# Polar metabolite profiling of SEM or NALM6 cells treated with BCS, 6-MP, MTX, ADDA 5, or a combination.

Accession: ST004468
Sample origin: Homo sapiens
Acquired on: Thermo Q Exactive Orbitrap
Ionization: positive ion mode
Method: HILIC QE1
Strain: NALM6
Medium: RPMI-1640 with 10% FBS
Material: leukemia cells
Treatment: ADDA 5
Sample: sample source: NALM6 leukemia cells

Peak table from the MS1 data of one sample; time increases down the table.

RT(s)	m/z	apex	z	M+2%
1011	274.943	3.5e4	-	-
1011	167.034	2.8e4	-	-
1013	106.086	4.2e4	-	-
1013	118.090	3.8e4	-	-
1013	254.211	3.7e4	-	-
1013	183.101	3.5e4	-	-
1013	115.094	3.4e4	-	-
1013	169.060	3.3e4	-	-
1013	213.123	3.2e4	-	-
1013	208.045	3.1e4	-	-
1013	214.070	3.0e4	-	-
1015	126.066	4.1e4	-	-
1015	237.169	3.9e4	-	-
1015	89.079	3.4e4	-	-
1015	117.070	2.9e4	-	-
1016	262.143	2.9e4	-	-
1018	173.136	4.1e4	-	-
1018	343.295	2.7e4	-	-
1020	120.047	3.0e4	-	-
1021	270.242	5.2e4	-	-
1021	329.112	3.9e4	-	-
1021	430.242	3.6e4	-	-
1021	151.050	3.6e4	-	-
1021	314.195	3.5e4	-	-
1021	121.101	3.3e4	-	-
1021	140.070	3.2e4	-	-
1021	210.185	3.0e4	-	-
1023	177.087	2.9e5	-	-
1023	185.026	4.5e4	-	-
1023	222.148	4.5e4	-	-
1023	220.133	4.2e4	-	-
1023	182.009	4.0e4	-	-
1023	146.092	3.9e4	-	-
1023	172.169	3.8e4	-	-
1023	181.158	3.7e4	-	-
1023	196.016	3.7e4	-	-
1023	190.034	3.6e4	-	-
1023	201.123	3.5e4	-	-
1023	234.917	3.4e4	-	-
1023	391.166	3.4e4	-	-
1023	157.028	3.4e4	-	-
1023	160.133	3.3e4	-	-
1023	166.013	3.3e4	-	-
1023	252.143	3.2e4	-	-
1023	233.967	3.2e4	-	-
1023	120.089	2.9e4	-	-
1025	240.159	4.0e4	-	-
1025	215.139	3.9e4	-	-
1026	355.154	3.2e4	-	-
1028	174.001	3.4e4	-	-
1029	172.024	3.7e4	-	-
1029	415.389	3.2e4	-	-
1031	338.034	3.2e4	-	-
1031	146.081	3.1e4	-	-
1033	102.013	3.4e4	-	-
1033	352.920	2.9e4	-	-
1034	123.091	4.4e4	-	-
1034	118.122	3.2e4	-	-
1036	157.170	4.2e4	-	-
1036	129.102	3.2e4	-	-
1036	621.442	3.0e4	-	-
1036	295.118	3.0e4	-	-
1038	240.195	2.8e4	-	-
1039	709.789	6.1e4	-	-
1041	216.086	3.8e4	-	-
1041	227.211	3.7e4	-	-
1041	158.137	3.4e4	-	-
1041	273.167	3.2e4	-	-
